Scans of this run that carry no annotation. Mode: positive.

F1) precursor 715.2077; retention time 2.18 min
369.112: 100; 370.117: 43; 366.138: 20; 365.128: 12; 185.077: 11;
557.507: 9; 105.034: 8; 501.169: 8; 477.195: 7; 349.152: 7;
337.059: 6; 431.100: 6; 443.104: 6; 539.658: 6; 366.110: 6;
379.040: 6; 192.038: 6; 230.967: 6; 291.040: 6; 402.261: 6;
497.156: 6; 571.189: 6; 123.040: 6; 236.988: 6; 241.061: 6;
296.996: 6; 367.105: 6; 368.115: 6; 153.056: 5; 387.119: 4;
371.115: 4

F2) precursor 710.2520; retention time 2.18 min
365.134: 100; 185.079: 36; 366.136: 31; 347.131: 27; 153.052: 13;
369.116: 12; 186.082: 8; 301.049: 6; 395.129: 6; 367.138: 6;
116.966: 5; 366.182: 5; 432.120: 5; 445.115: 5; 537.693: 5;
299.024: 5; 551.169: 5; 112.988: 5; 340.154: 5; 470.108: 5;
536.642: 5; 332.849: 5; 460.915: 5; 125.056: 5; 141.096: 5;
298.042: 5; 373.110: 5; 238.960: 4; 364.113: 4; 553.098: 4;
154.057: 4; 163.069: 4; 221.112: 4; 251.093: 4; 360.144: 4;
387.020: 4

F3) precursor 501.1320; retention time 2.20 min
238.076: 100; 184.066: 86; 200.041: 86; 265.098: 86; 269.186: 86;
226.077: 82; 260.040: 82; 399.145: 82; 477.452: 82; 105.031: 79;
176.039: 79; 313.016: 79; 133.093: 75; 302.074: 75; 319.059: 75;
282.997: 71; 284.152: 71; 321.104: 71; 403.143: 71; 257.019: 68;
342.019: 68; 443.301: 68; 337.096: 64; 153.053: 61

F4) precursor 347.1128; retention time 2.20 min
185.079: 100; 153.051: 22; 125.057: 19; 127.037: 15; 110.035: 15;
186.081: 15; 139.036: 14; 154.059: 14; 251.093: 7; 286.969: 7;
103.036: 6; 126.060: 6; 153.079: 6; 290.017: 6; 267.047: 6;
277.029: 6; 111.048: 6; 163.074: 6; 105.033: 6; 195.094: 6;
247.115: 6; 299.072: 6; 109.030: 5; 187.059: 5; 259.864: 5;
274.987: 5; 282.051: 5; 301.073: 5; 165.083: 5

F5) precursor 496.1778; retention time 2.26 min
185.078: 100; 227.090: 40; 209.079: 39; 153.052: 38; 281.098: 30;
125.057: 28; 299.110: 25; 317.120: 21; 133.046: 19; 197.078: 16;
251.085: 14; 186.081: 13; 347.130: 13; 263.089: 11; 115.036: 10;
282.102: 9; 201.006: 6; 97.026: 6; 311.107: 6; 126.060: 6;
166.063: 6; 154.057: 6; 182.055: 6; 453.132: 6; 228.095: 5;
178.062: 5; 351.095: 5; 91.053: 5; 194.058: 5; 210.081: 5;
170.054: 5; 241.036: 5; 318.114: 5; 177.004: 5; 187.085: 5;
97.970: 4

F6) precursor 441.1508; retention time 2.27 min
149.823: 100; 137.058: 92; 158.967: 92; 229.073: 92; 299.107: 92;
301.054: 92; 329.098: 92; 181.052: 88; 239.138: 88; 275.086: 88;
267.125: 85; 110.028: 81; 261.070: 81; 340.099: 81; 341.060: 81;
188.992: 77; 423.173: 77; 439.141: 77; 248.059: 73; 297.184: 73;
379.102: 73; 427.972: 73; 438.158: 73

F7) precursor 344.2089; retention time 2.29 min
163.073: 100; 105.032: 52; 327.200: 21; 164.080: 15; 133.084: 11;
177.111: 10; 185.079: 10; 273.078: 10; 328.215: 9; 291.040: 7;
211.068: 7; 226.086: 7; 317.073: 7; 91.057: 6; 156.033: 6;
242.102: 6; 110.035: 6; 221.134: 6; 149.055: 6; 154.062: 6;
170.058: 6; 182.084: 6; 264.044: 6; 278.075: 6; 96.996: 5;
106.039: 5; 116.074: 5; 183.027: 5; 255.018: 5; 270.257: 5;
283.176: 5; 267.044: 4

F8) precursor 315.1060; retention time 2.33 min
149.058: 100; 105.031: 32; 177.088: 10; 106.035: 10; 313.159: 8;
141.088: 7; 223.065: 6; 169.120: 6; 209.107: 5; 110.032: 5;
150.059: 5; 313.274: 5; 291.071: 5; 151.051: 5; 144.094: 4;
209.013: 4; 270.005: 4; 279.124: 4; 296.027: 4; 177.056: 4;
183.142: 4; 212.167: 4; 237.071: 4; 263.082: 4; 271.271: 4

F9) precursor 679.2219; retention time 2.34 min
365.135: 100; 337.102: 62; 366.138: 30; 338.104: 25; 291.083: 8;
511.052: 5; 406.166: 5; 123.037: 5; 264.095: 5; 164.071: 4;
165.055: 4; 191.075: 4; 470.358: 4; 607.534: 4; 387.099: 4;
397.151: 4; 652.032: 4; 375.048: 4; 512.185: 4; 259.022: 4;
275.103: 4; 349.007: 4; 437.152: 4; 462.120: 4; 571.693: 4;
607.127: 4; 225.085: 4; 261.051: 4; 267.115: 4; 292.126: 4;
339.108: 4; 387.126: 4; 281.100: 4; 367.137: 4; 189.123: 3

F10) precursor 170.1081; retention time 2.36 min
152.105: 100; 153.108: 14; 124.112: 8; 128.105: 7; 110.057: 5;
111.044: 5; 135.094: 5; 110.093: 4; 134.094: 4; 112.073: 4;
126.096: 4; 109.062: 3; 124.008: 3; 138.037: 3; 159.072: 3;
114.126: 3; 141.112: 3; 127.097: 2; 94.061: 2; 108.080: 2;
119.072: 2; 118.065: 2; 125.115: 2; 129.089: 2; 95.052: 2;
154.108: 2

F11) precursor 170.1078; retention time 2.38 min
152.105: 100; 153.108: 15; 105.068: 12; 123.079: 12; 134.093: 11;
151.073: 10; 110.096: 7; 108.079: 7; 146.036: 7; 125.064: 6;
107.089: 6; 150.052: 6; 124.995: 6; 124.109: 6; 141.046: 6;
148.019: 6; 160.052: 5; 93.066: 5; 109.065: 5; 125.093: 5;
126.129: 5; 135.077: 5; 145.086: 5; 168.096: 5; 112.074: 5;
150.188: 5

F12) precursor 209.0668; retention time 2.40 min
207.136: 100; 149.057: 96; 105.032: 85; 123.077: 76; 167.102: 55;
191.068: 53; 177.051: 52; 133.099: 51; 207.099: 49; 189.127: 45;
197.009: 45; 145.029: 39; 141.058: 36; 149.095: 36; 161.127: 36;
180.050: 36; 113.056: 35; 153.052: 35; 95.085: 32; 121.065: 32;
122.065: 32; 147.097: 32; 184.112: 32; 106.038: 31; 106.071: 31;
137.033: 31; 161.060: 31; 191.141: 31; 196.092: 31; 135.073: 29;
150.053: 29; 117.063: 28; 125.053: 28; 145.098: 28; 172.045: 28;
96.051: 27

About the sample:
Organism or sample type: Homo sapiens
Acquired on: maXis
Preparation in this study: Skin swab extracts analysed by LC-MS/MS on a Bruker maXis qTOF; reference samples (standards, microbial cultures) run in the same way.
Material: skin swab
Data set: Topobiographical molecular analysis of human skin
